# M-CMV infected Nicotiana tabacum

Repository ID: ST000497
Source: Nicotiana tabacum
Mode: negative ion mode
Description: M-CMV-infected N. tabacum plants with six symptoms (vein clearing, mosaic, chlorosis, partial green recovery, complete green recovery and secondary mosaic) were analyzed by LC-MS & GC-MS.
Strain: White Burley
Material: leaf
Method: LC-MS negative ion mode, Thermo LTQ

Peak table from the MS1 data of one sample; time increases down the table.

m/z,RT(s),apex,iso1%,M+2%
228.3,335,9.3e2,-,-
870.7,335,4.2e3,-,-
392.6,335,2.6e3,-,-
356.1,335,1.8e3,-,-
144.2,335,1.8e3,-,-
539.6,335,1.5e3,-,-
587.6,335,1.3e3,-,-
995.5,335,1.1e3,-,-
562.7,336,3.9e3,-,-
613.3,336,3.4e3,-,-
757.5,336,3.2e3,-,-
758.5,336,3.2e3,-,-
788.8,336,2.3e3,-,-
771.6,336,2.1e3,-,-
443.5,336,1.8e3,-,-
970.6,336,1.4e3,-,-
175.1,336,1.3e3,-,-
335.5,336,1.2e3,-,-
313.3,336,3.1e3,-,-
726.7,336,2.5e3,-,-
628.7,336,1.8e3,-,-
465.6,336,1.4e3,-,-
434.5,336,1.0e3,-,-
582.5,336,1.0e3,-,-
437.5,337,3.9e3,-,-
956.6,337,3.8e3,-,-
795.5,337,2.4e3,-,-
708.8,337,2.2e3,-,-
653.7,337,1.4e3,-,-
457.6,337,1.4e3,-,-
412.5,337,1.1e3,-,-
87.9,337,1.0e3,-,-
807.6,338,3.6e3,48,-
816.1,338,3.6e3,-,-
588.6,338,3.5e3,-,-
869.4,338,3.1e3,-,-
341.5,338,3.1e3,-,-
688.7,338,3.1e3,-,-
553.6,338,2.2e3,-,-
781.7,338,2.2e3,-,-
190.3,338,2.2e3,-,-
393.3,338,2.0e3,-,-
658.0,338,1.8e3,-,-
604.6,338,1.8e3,-,-
825.7,338,1.7e3,-,-
890.3,338,1.5e3,-,-
467.6,338,1.4e3,-,-
264.4,338,1.1e3,-,-
471.5,338,3.8e3,-,-
637.7,338,3.8e3,-,-
801.5,338,3.7e3,66,-
857.8,338,3.7e3,-,-
300.4,338,3.7e3,-,-
615.5,338,3.5e3,-,-
698.8,338,2.2e3,-,-
128.2,338,1.6e3,-,-
451.5,338,1.6e3,-,-
315.0,338,1.5e3,-,-
312.5,338,1.4e3,-,-
438.7,338,1.2e3,-,-
983.5,338,1.0e3,-,-
547.6,338,9.2e2,-,-
395.5,338,3.8e3,-,-
363.5,338,3.6e3,-,-
617.5,338,3.2e3,-,-
664.2,338,2.8e3,-,-
815.8,338,2.4e3,-,-
607.5,338,2.2e3,-,-
963.7,338,2.1e3,-,-
280.5,338,2.1e3,-,-
851.6,338,1.4e3,-,-
214.3,338,1.3e3,-,-
901.6,338,1.3e3,-,-
100.1,338,1.2e3,-,-
354.6,339,3.8e3,-,-
869.8,339,3.3e3,-,-
889.3,339,2.8e3,-,-
803.7,339,2.4e3,-,-
945.9,339,2.0e3,-,-
549.4,339,1.8e3,-,-
931.6,339,1.8e3,-,-
168.2,339,1.7e3,-,-
912.6,339,1.6e3,-,-
222.3,339,1.5e3,-,-
673.0,339,1.3e3,-,-
400.4,339,3.1e3,-,-
263.4,339,2.9e3,-,-
419.6,339,2.5e3,-,-
903.9,339,2.4e3,-,-
377.3,339,1.5e3,-,-
695.8,339,1.4e3,-,-
479.7,339,1.3e3,-,-
497.5,339,1.3e3,-,-
555.6,339,1.2e3,-,-
625.1,339,1.1e3,-,-
916.7,339,1.1e3,-,-
887.4,340,3.9e3,-,-
489.3,340,2.4e3,-,-
529.5,340,2.1e3,-,-
393.0,340,2.0e3,-,-
932.3,340,1.9e3,-,-
983.0,340,1.8e3,-,-
521.6,340,1.7e3,-,-
968.7,340,1.6e3,-,-
376.4,340,1.5e3,-,-
965.5,340,1.4e3,84,-
189.2,340,1.4e3,-,-
391.2,340,9.3e2,-,-
389.0,340,3.1e3,-,-
733.7,340,2.2e3,-,-
144.4,340,2.1e3,-,-
856.8,340,1.9e3,-,-
407.6,340,1.7e3,-,-
197.2,340,9.1e2,-,-
569.6,340,9.0e2,-,-
114.4,341,2.7e3,-,-
291.5,341,2.4e3,-,-
420.7,341,2.1e3,-,-
675.7,341,1.9e3,-,-
921.3,341,1.4e3,-,-
613.6,341,1.3e3,-,-
370.6,341,9.8e2,-,-
231.2,341,1.4e3,-,-
897.5,341,1.2e3,-,-
830.7,341,4.3e3,-,-
537.5,341,3.1e3,-,-
730.9,341,2.7e3,-,-
355.9,341,2.1e3,-,-
535.4,341,2.1e3,-,-
963.3,341,1.9e3,-,-
620.9,341,1.8e3,-,-
251.2,341,1.6e3,-,-
837.6,341,1.6e3,-,-
188.2,341,1.4e3,-,-
539.5,341,1.3e3,-,-
977.3,341,1.3e3,-,-
997.4,341,1.2e3,-,-
211.2,341,1.2e3,-,-
810.7,341,1.2e3,-,-
888.3,342,3.8e3,-,-
951.6,342,2.9e3,-,-
883.6,342,2.5e3,-,-
581.5,342,2.2e3,-,-
898.4,342,1.6e3,-,-
191.1,342,1.3e3,-,-
548.6,342,8.5e2,-,-
88.0,342,1.2e3,-,-
726.7,342,1.1e3,-,-
969.5,342,9.9e2,-,-
789.1,343,3.4e3,-,-
428.9,343,2.2e3,-,-
853.7,343,2.0e3,-,-
641.7,343,1.9e3,-,-
932.9,343,1.4e3,-,-
812.6,343,1.3e3,-,-
415.3,343,2.3e3,-,-
228.5,343,1.6e3,-,-
597.5,343,1.6e3,-,-
153.1,343,1.2e3,-,-
515.4,344,4.4e3,29,-
702.9,344,3.3e3,-,-
113.0,344,2.8e3,-,-
264.3,344,2.2e3,-,-
947.8,344,8.7e2,-,-
649.7,344,3.5e3,-,-
877.8,344,2.8e3,-,-
675.0,344,2.7e3,-,-
922.0,344,2.1e3,-,-
879.2,344,1.7e3,-,-
891.3,344,1.2e3,-,-
485.4,344,1.2e3,-,-
704.6,345,4.4e3,-,-
887.2,345,3.9e3,-,-
591.6,345,3.8e3,-,-
838.6,345,2.2e3,-,-
633.8,345,2.1e3,-,-
985.6,345,2.0e3,-,-
979.7,345,1.7e3,84,-
652.8,345,3.9e3,-,-
402.3,345,3.8e3,-,-
372.8,345,3.7e3,-,-
429.2,345,2.3e3,-,-
100.0,345,2.2e3,-,-
627.7,345,2.2e3,-,-
509.4,345,1.5e3,-,-
914.4,345,1.5e3,-,-
278.4,345,1.5e3,-,-
602.6,345,1.5e3,-,-
214.3,345,1.2e3,-,-
374.6,345,3.6e3,-,-
233.3,345,3.4e3,-,-
932.0,345,2.9e3,-,-
768.7,345,1.5e3,-,-
813.8,345,1.2e3,-,-
583.5,345,1.2e3,-,-
508.6,345,8.7e2,-,-
579.6,346,3.3e3,-,-
683.0,346,2.2e3,-,-
640.8,346,2.1e3,-,-
308.4,346,2.0e3,-,-
541.3,346,1.8e3,-,-
505.8,346,1.6e3,-,-
451.6,346,1.4e3,-,-
934.3,346,1.0e3,-,-
582.8,346,8.6e2,-,-
881.4,346,7.4e2,-,-
953.6,346,2.7e3,-,-
419.5,346,2.6e3,-,-
596.4,346,2.4e3,-,-
388.5,346,1.7e3,-,-
876.8,347,3.7e3,-,-
805.7,347,3.6e3,49,-
316.4,347,3.5e3,-,-
367.4,347,3.2e3,-,-
381.2,347,2.7e3,-,-
815.8,347,2.6e3,-,-
742.8,347,2.4e3,-,-
840.2,347,2.3e3,-,-
944.4,347,2.2e3,-,-
394.1,347,2.0e3,-,-
565.7,347,1.9e3,-,-
687.8,347,1.9e3,-,-
85.0,347,1.8e3,-,-
893.4,347,1.1e3,-,-
207.2,347,1.0e3,-,-
436.4,347,2.8e3,-,-
527.6,347,2.5e3,-,-
642.8,347,2.4e3,-,-
955.3,347,2.0e3,-,-
523.5,347,2.0e3,-,-
368.4,347,1.7e3,-,-
270.5,347,1.5e3,-,-
882.8,347,1.4e3,-,-
857.6,347,4.0e3,-,-
314.3,347,3.5e3,-,-
545.5,347,3.1e3,-,-
965.6,347,2.5e3,43,-
134.2,347,2.4e3,-,-
391.3,347,1.8e3,-,-
657.5,347,1.7e3,-,-
480.6,347,1.5e3,-,-
916.6,347,1.5e3,-,-
467.4,347,1.5e3,-,-
609.8,347,1.4e3,-,-
907.7,347,1.3e3,-,-
802.4,347,1.3e3,-,-
303.3,347,1.3e3,-,-
976.3,347,9.8e2,-,-
804.3,347,8.7e2,-,-
942.6,348,4.1e3,-,-
351.4,348,3.3e3,-,-
708.8,348,2.3e3,-,-
769.7,348,2.1e3,-,-
425.5,348,2.1e3,-,-
633.1,348,2.0e3,-,-
658.0,348,1.9e3,-,-
412.4,348,1.8e3,-,-
361.5,348,1.8e3,-,-
684.7,348,1.7e3,-,-
497.6,348,1.5e3,-,-
516.2,348,1.5e3,-,-
964.5,348,1.5e3,-,-
933.7,348,1.4e3,-,-
891.1,348,1.2e3,-,-
323.4,348,1.1e3,-,-
235.3,348,9.7e2,-,-
360.5,348,3.4e3,-,-
699.6,348,2.5e3,-,-
710.6,348,2.3e3,-,-
313.5,348,2.0e3,-,-
182.2,348,1.9e3,-,-
392.7,348,1.9e3,-,-
554.6,348,1.8e3,-,-
707.7,348,1.6e3,-,-
656.8,348,1.3e3,-,-
837.7,348,1.3e3,-,-
550.7,348,1.2e3,-,-
478.6,348,1.1e3,-,-
962.5,348,1.0e3,-,-
753.4,349,3.3e3,-,-
205.2,349,2.5e3,-,-
397.9,349,2.3e3,-,-
888.2,349,2.1e3,-,-
420.5,349,2.0e3,-,-
211.3,349,2.0e3,-,-
494.9,349,1.9e3,-,-
920.6,349,1.6e3,-,-
950.7,349,1.2e3,-,-
434.6,349,1.2e3,-,-
905.0,349,8.9e2,-,-
681.7,349,4.0e3,-,-
665.5,349,3.9e3,-,-
841.9,349,3.6e3,-,-
587.6,349,2.6e3,-,-
300.4,349,2.3e3,-,-
967.3,349,1.8e3,-,-
625.5,349,1.6e3,-,-
377.3,349,1.4e3,-,-
798.7,349,1.3e3,-,-
915.8,349,1.3e3,-,-
174.1,349,1.3e3,-,-
441.2,349,1.2e3,-,-
759.1,350,3.8e3,-,-
842.3,350,3.2e3,-,-
389.2,350,3.1e3,-,-
257.2,350,2.9e3,-,-
109.0,350,2.9e3,-,-
819.9,350,2.3e3,-,-
139.1,350,1.8e3,-,-
462.6,350,1.4e3,-,-
945.4,350,1.3e3,-,-
967.9,350,1.2e3,-,-
714.7,350,3.3e3,71,-
358.3,350,3.3e3,-,-
593.7,350,3.2e3,-,-
376.4,350,1.6e3,-,-
443.2,350,1.4e3,-,-
251.3,350,1.4e3,-,-
864.6,350,1.2e3,-,-
549.4,350,9.5e2,-,-
356.5,351,4.4e3,-,-
460.6,351,4.3e3,-,-
701.7,351,3.4e3,-,-
477.6,351,3.1e3,-,-
734.7,351,2.9e3,-,-
476.6,351,2.8e3,-,-
382.6,351,2.6e3,-,-
730.9,351,2.5e3,-,-
710.9,351,1.9e3,-,-
739.6,351,1.6e3,-,-
757.6,351,1.2e3,-,-
141.0,351,1.2e3,-,-
130.1,351,1.0e3,-,-
342.7,351,9.0e2,-,-
138.0,352,4.4e3,-,-
152.1,352,2.3e3,-,-
858.2,352,2.2e3,-,-
474.5,352,2.2e3,-,-
298.6,352,2.1e3,-,-
828.8,352,1.8e3,-,-
181.1,352,1.8e3,-,-
827.8,352,1.6e3,-,-
128.0,352,1.4e3,-,-
421.4,352,1.3e3,-,-
610.5,352,9.3e2,-,-
398.5,352,3.4e3,-,-
664.8,352,3.0e3,-,-
679.6,352,2.9e3,-,-
369.5,352,2.9e3,-,-
767.2,352,2.6e3,-,-
787.8,352,2.3e3,-,-
685.3,352,2.2e3,-,-
816.7,352,2.0e3,-,-
641.1,352,1.9e3,-,-
687.6,352,1.7e3,-,-
727.6,352,1.6e3,-,-
439.5,352,1.6e3,-,-
597.6,352,1.3e3,-,-
487.4,352,7.0e2,-,-
666.7,353,3.3e3,-,-
710.7,353,2.0e3,-,-
493.5,353,1.5e3,-,-
239.2,353,1.4e3,-,-
449.6,353,1.3e3,-,-
506.6,353,1.2e3,-,-
189.2,353,1.1e3,-,-
535.0,353,9.7e2,-,-
621.7,353,9.3e2,-,-
665.7,353,4.0e3,-,-
334.5,353,3.8e3,-,-
381.5,353,3.0e3,-,-
808.9,353,3.0e3,56,-
491.3,353,2.6e3,-,-
809.6,353,2.5e3,-,-
682.0,353,2.3e3,-,-
781.5,353,2.3e3,-,-
783.7,353,2.1e3,68,-
935.7,353,2.0e3,-,-
883.9,353,1.9e3,-,-
370.9,353,1.9e3,-,-
909.0,353,1.7e3,-,-
372.3,353,1.5e3,-,-
921.4,353,1.4e3,-,-
605.6,353,1.4e3,-,-
555.6,353,1.3e3,-,-
905.7,353,1.3e3,-,-
653.0,353,1.2e3,-,-
200.3,353,1.0e3,-,-
197.2,353,9.3e2,-,-
106.3,354,3.7e3,-,-
735.6,354,3.5e3,-,-
327.4,354,3.3e3,-,-
731.2,354,2.6e3,-,-
433.5,354,2.4e3,-,-
804.9,354,2.4e3,-,-
594.8,354,1.9e3,-,-
931.7,354,1.8e3,-,-
335.5,354,1.7e3,-,-
225.2,354,1.6e3,-,-
649.7,354,1.2e3,-,-
